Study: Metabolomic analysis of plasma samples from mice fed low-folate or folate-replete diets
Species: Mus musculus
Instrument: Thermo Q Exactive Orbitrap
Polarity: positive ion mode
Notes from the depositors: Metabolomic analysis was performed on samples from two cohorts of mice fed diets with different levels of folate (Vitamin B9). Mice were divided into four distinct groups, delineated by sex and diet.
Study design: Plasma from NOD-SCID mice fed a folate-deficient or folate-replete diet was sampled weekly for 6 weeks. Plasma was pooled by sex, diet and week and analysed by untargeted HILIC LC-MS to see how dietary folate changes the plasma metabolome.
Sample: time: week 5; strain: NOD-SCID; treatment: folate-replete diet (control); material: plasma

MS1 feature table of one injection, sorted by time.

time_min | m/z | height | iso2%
7.29 | 144.102 | 8.7e4 | -
7.31 | 127.050 | 1.5e5 | -
7.31 | 734.146 | 1.4e5 | -
7.31 | 115.075 | 1.1e5 | -
7.31 | 800.615 | 8.3e4 | -
7.33 | 927.017 | 4.3e5 | -
7.33 | 290.269 | 2.1e5 | -
7.33 | 135.107 | 2.0e5 | -
7.33 | 212.075 | 8.3e4 | -
7.33 | 100.039 | 8.2e4 | -
7.35 | 284.099 | 5.2e5 | -
7.35 | 306.081 | 5.1e5 | -
7.35 | 322.055 | 2.2e5 | -
7.35 | 175.071 | 9.9e4 | -
7.37 | 871.826 | 4.5e5 | -
7.37 | 758.741 | 2.4e5 | -
7.37 | 966.460 | 1.3e5 | -
7.37 | 966.578 | 1.1e5 | -
7.37 | 208.155 | 9.9e4 | -
7.39 | 871.627 | 4.4e5 | -
7.39 | 834.315 | 3.0e5 | -
7.39 | 892.860 | 1.5e5 | -
7.41 | 116.066 | 6.0e5 | -
7.41 | 133.086 | 1.2e5 | -
7.43 | 872.226 | 3.2e5 | -
7.43 | 835.116 | 1.9e5 | -
7.43 | 155.010 | 1.6e5 | -
7.45 | 333.172 | 2.4e5 | -
7.47 | 116.037 | 5.9e5 | -
7.47 | 160.035 | 4.3e5 | -
7.47 | 219.019 | 4.1e5 | -
7.47 | 834.916 | 3.9e5 | -
7.47 | 729.243 | 2.7e5 | -
7.47 | 135.096 | 2.4e5 | -
7.47 | 217.118 | 2.3e5 | -
7.47 | 371.122 | 1.7e5 | -
7.47 | 221.017 | 1.5e5 | -
7.47 | 272.151 | 1.4e5 | -
7.49 | 737.253 | 5.3e5 | -
7.49 | 160.097 | 3.1e5 | -
7.49 | 157.097 | 2.7e5 | -
7.49 | 498.281 | 2.2e5 | -
7.49 | 138.053 | 2.2e5 | -
7.49 | 81.248 | 1.6e5 | -
7.49 | 759.015 | 1.3e5 | -
7.51 | 117.068 | 5.2e5 | -
7.51 | 871.924 | 4.9e5 | -
7.51 | 767.456 | 3.2e5 | -
7.51 | 194.048 | 2.7e5 | -
7.51 | 212.179 | 2.2e5 | -
7.51 | 121.087 | 1.2e5 | -
7.53 | 874.929 | 4.0e5 | -
7.53 | 782.779 | 2.5e5 | -
7.55 | 969.252 | 3.8e5 | -
7.55 | 382.877 | 1.7e5 | -
7.57 | 212.079 | 1.8e5 | -
7.59 | 213.123 | 1.9e5 | -
7.59 | 141.066 | 1.6e5 | -
7.61 | 217.155 | 2.4e5 | -
7.61 | 966.691 | 2.3e5 | -
7.61 | 126.091 | 1.6e5 | -
7.61 | 105.954 | 1.2e5 | -
7.63 | 970.031 | 2.7e5 | -
7.63 | 971.252 | 2.5e5 | -
7.63 | 676.537 | 2.1e5 | -
7.65 | 871.725 | 4.7e5 | -
7.65 | 619.993 | 3.1e5 | -
7.65 | 782.620 | 3.1e5 | -
7.65 | 966.804 | 2.8e5 | -
7.65 | 807.276 | 2.5e5 | -
7.67 | 204.063 | 3.1e5 | -
7.67 | 968.027 | 2.6e5 | -
7.67 | 175.058 | 2.5e5 | -
7.67 | 219.134 | 2.1e5 | -
7.67 | 135.143 | 1.5e5 | -
7.67 | 123.055 | 1.4e5 | -
7.69 | 156.074 | 6.3e5 | -
7.69 | 675.991 | 6.1e5 | -
7.69 | 834.600 | 3.9e5 | -
7.69 | 972.918 | 3.1e5 | -
7.69 | 729.283 | 2.1e5 | -
7.69 | 971.473 | 2.0e5 | -
7.69 | 137.060 | 2.0e5 | -
7.70 | 782.989 | 4.3e5 | -
7.70 | 118.065 | 4.1e5 | -
7.70 | 872.125 | 3.8e5 | -
7.70 | 121.065 | 3.1e5 | -
7.70 | 874.128 | 3.0e5 | -
7.70 | 929.363 | 2.8e5 | -
7.70 | 423.183 | 2.6e5 | -
7.70 | 212.081 | 2.5e5 | -
7.70 | 972.367 | 2.4e5 | -
7.70 | 781.355 | 2.2e5 | -
7.70 | 173.081 | 1.9e5 | -
7.72 | 127.076 | 6.2e5 | -
7.72 | 191.105 | 5.5e5 | -
7.72 | 91.054 | 2.4e5 | -
7.72 | 675.309 | 2.1e5 | -
7.72 | 251.054 | 1.9e5 | -
7.72 | 767.561 | 1.9e5 | -
